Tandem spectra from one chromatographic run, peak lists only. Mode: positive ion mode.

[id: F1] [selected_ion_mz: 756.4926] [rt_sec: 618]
m/z & Height \\
756.4893 & 100 \\
184.0745 & 69 \\
146.9833 & 18 \\
754.5411 & 15 \\
695.4636 & 13 \\
571.4700 & 11 \\
549.4883 & 9 \\
572.4758 & 7 \\
696.4703 & 5 \\
185.0771 & 5 \\
$$$$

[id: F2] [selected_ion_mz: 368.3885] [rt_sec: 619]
m/z & Height \\
368.3872 & 100 \\
256.2648 & 10 \\
144.1396 & 7 \\
257.2602 & 3 \\
$$$$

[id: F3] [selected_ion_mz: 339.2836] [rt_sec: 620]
m/z & Height \\
184.0745 & 100 \\
124.9985 & 19 \\
264.2677 & 10 \\
86.0964 & 7 \\
$$$$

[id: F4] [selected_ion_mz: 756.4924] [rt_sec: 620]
m/z & Height \\
184.0739 & 100 \\
756.4883 & 82 \\
754.5378 & 41 \\
146.9834 & 34 \\
695.4616 & 23 \\
571.4693 & 20 \\
549.4877 & 13 \\
696.4643 & 12 \\
572.4756 & 9 \\
550.4869 & 5 \\
$$$$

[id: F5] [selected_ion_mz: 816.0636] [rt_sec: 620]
m/z & Height \\
184.0735 & 100 \\
816.0609 & 33 \\
185.0772 & 7 \\
814.5472 & 6 \\
677.5490 & 5 \\
813.6841 & 3 \\
678.5532 & 2 \\
$$$$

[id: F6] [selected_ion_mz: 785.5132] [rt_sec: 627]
m/z & Height \\
184.0737 & 100 \\
785.5137 & 30 \\
782.5689 & 5 \\
185.0776 & 4 \\
783.5760 & 3 \\
$$$$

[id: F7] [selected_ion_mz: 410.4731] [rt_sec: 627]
m/z & Height \\
410.4735 & 100 \\
184.0740 & 12 \\
$$$$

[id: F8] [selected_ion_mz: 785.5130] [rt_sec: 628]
m/z & Height \\
184.0737 & 100 \\
785.5130 & 30 \\
185.0776 & 6 \\
782.5693 & 3 \\
783.5755 & 3 \\
$$$$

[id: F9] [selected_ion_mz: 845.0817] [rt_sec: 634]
m/z & Height \\
845.0815 & 100 \\
184.0741 & 21 \\
843.5713 & 11 \\
843.5110 & 8 \\
447.2924 & 3 \\
505.3340 & 2 \\
185.0753 & 2 \\
679.4666 & 2 \\
563.3759 & 1 \\
842.5712 & 1 \\
$$$$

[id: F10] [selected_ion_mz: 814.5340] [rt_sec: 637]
m/z & Height \\
184.0737 & 100 \\
814.5327 & 94 \\
185.0761 & 4 \\
264.2693 & 3 \\
417.2453 & 3 \\
791.5359 & 2 \\
649.4126 & 2 \\
186.0804 & 2 \\
$$$$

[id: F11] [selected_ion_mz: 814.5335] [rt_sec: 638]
m/z & Height \\
184.0737 & 100 \\
814.5333 & 97 \\
185.0772 & 10 \\
264.2675 & 5 \\
533.3342 & 2 \\
$$$$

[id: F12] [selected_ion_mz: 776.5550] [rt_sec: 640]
m/z & Height \\
184.0742 & 100 \\
385.2741 & 44 \\
386.2809 & 14 \\
392.2938 & 11 \\
284.0000 & 7 \\
294.3150 & 6 \\
307.2974 & 5 \\
185.0726 & 5 \\
636.5483 & 3 \\
354.2827 & 3 \\
$$$$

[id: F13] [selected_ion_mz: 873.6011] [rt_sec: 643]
m/z & Height \\
873.6008 & 100 \\
184.0736 & 6 \\
215.1449 & 3 \\
577.5178 & 2 \\
505.3470 & 2 \\
575.5065 & 2 \\
117.0897 & 1 \\
389.2487 & 1 \\
871.7276 & 1 \\
175.1355 & 1 \\
$$$$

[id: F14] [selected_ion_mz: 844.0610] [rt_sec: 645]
m/z & Height \\
844.0563 & 100 \\
184.0723 & 5 \\
475.2918 & 3 \\
820.5603 & 3 \\
533.3331 & 3 \\
707.4594 & 2 \\
841.0688 & 2 \\
591.3638 & 2 \\
649.4153 & 2 \\
821.0620 & 1 \\
$$$$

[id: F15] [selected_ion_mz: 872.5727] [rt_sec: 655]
m/z & Height \\
872.5746 & 100 \\
649.4151 & 3 \\
87.0464 & 3 \\
475.2930 & 2 \\
707.4608 & 2 \\
533.3210 & 2 \\
765.4953 & 2 \\
229.1425 & 2 \\
577.5189 & 2 \\
823.5394 & 2 \\
$$$$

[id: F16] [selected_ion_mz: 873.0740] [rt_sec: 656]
m/z & Height \\
873.0768 & 100 \\
533.3292 & 2 \\
475.2910 & 2 \\
577.5162 & 2 \\
649.4095 & 2 \\
417.2460 & 2 \\
707.4519 & 2 \\
591.3679 & 2 \\
765.5025 & 2 \\
823.5416 & 2 \\
$$$$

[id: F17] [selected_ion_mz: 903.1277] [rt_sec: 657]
m/z & Height \\
903.1205 & 100 \\
901.6134 & 10 \\
735.4869 & 4 \\
737.4968 & 3 \\
621.4224 & 2 \\
736.5068 & 2 \\
575.5053 & 1 \\
447.2950 & 1 \\
899.7621 & 1 \\
577.5144 & 1 \\
$$$$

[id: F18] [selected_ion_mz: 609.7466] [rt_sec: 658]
m/z & Height \\
609.7451 & 100 \\
280.2649 & 10 \\
282.2786 & 9 \\
607.5310 & 9 \\
310.3108 & 8 \\
$$$$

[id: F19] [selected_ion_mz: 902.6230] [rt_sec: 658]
m/z & Height \\
902.6230 & 100 \\
679.4657 & 4 \\
735.4995 & 3 \\
621.4211 & 3 \\
117.0901 & 3 \\
186.1239 & 3 \\
900.7794 & 2 \\
389.2552 & 2 \\
563.3770 & 2 \\
505.3330 & 2 \\
$$$$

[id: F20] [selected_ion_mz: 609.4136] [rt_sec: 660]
m/z & Height \\
609.4109 & 100 \\
280.2665 & 7 \\
282.2855 & 7 \\
607.5345 & 6 \\
447.2917 & 5 \\
$$$$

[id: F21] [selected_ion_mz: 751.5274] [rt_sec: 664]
m/z & Height \\
751.5287 & 100 \\
184.0729 & 7 \\
146.9828 & 2 \\
571.4663 & 2 \\
$$$$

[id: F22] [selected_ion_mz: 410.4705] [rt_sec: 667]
m/z & Height \\
410.4715 & 100 \\
186.1840 & 9 \\
242.2486 & 3 \\
214.2152 & 3 \\
408.4221 & 2 \\
102.0920 & 2 \\
187.1913 & 1 \\
$$$$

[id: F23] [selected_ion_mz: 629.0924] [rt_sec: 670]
m/z & Height \\
629.0942 & 100 \\
627.4786 & 5 \\
467.3026 & 3 \\
$$$$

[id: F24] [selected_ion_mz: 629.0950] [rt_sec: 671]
m/z & Height \\
629.0930 & 100 \\
626.3199 & 3 \\
$$$$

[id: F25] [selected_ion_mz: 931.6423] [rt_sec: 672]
m/z & Height \\
931.6401 & 100 \\
186.1251 & 2 \\
117.0887 & 2 \\
99.0824 & 2 \\
621.4175 & 2 \\
853.5759 & 2 \\
929.1492 & 2 \\
505.3429 & 2 \\
795.5371 & 2 \\
$$$$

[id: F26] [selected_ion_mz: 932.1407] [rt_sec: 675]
m/z & Height \\
930.6174 & 100 \\
932.1411 & 99 \\
200.1239 & 2 \\
117.0913 & 2 \\
175.1330 & 2 \\
157.1204 & 2 \\
186.1242 & 2 \\
$$$$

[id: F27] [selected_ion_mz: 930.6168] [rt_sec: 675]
m/z & Height \\
930.6171 & 100 \\
649.4163 & 3 \\
157.1253 & 2 \\
823.5334 & 2 \\
417.2426 & 2 \\
928.1364 & 2 \\
591.3779 & 2 \\
765.4939 & 2 \\
531.3153 & 1 \\
505.3238 & 1 \\
$$$$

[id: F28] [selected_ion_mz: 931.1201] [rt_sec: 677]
m/z & Height \\
931.1182 & 100 \\
533.3281 & 3 \\
928.1428 & 3 \\
928.6448 & 3 \\
157.1233 & 3 \\
649.4128 & 2 \\
87.0447 & 2 \\
707.4510 & 2 \\
475.2856 & 2 \\
117.0916 & 2 \\
$$$$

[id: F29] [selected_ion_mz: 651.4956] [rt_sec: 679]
m/z & Height \\
651.4977 & 100 \\
648.4381 & 8 \\
648.1037 & 7 \\
648.7757 & 7 \\
649.4433 & 5 \\
264.2683 & 3 \\
649.1115 & 3 \\
$$$$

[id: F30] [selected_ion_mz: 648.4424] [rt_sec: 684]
m/z & Height \\
648.4411 & 100 \\
264.2685 & 10 \\
$$$$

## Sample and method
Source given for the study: food metagenome
Instrument: maXis
This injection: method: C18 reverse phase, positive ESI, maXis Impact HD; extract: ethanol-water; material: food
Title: GFOP - Food - Plate1-26;28
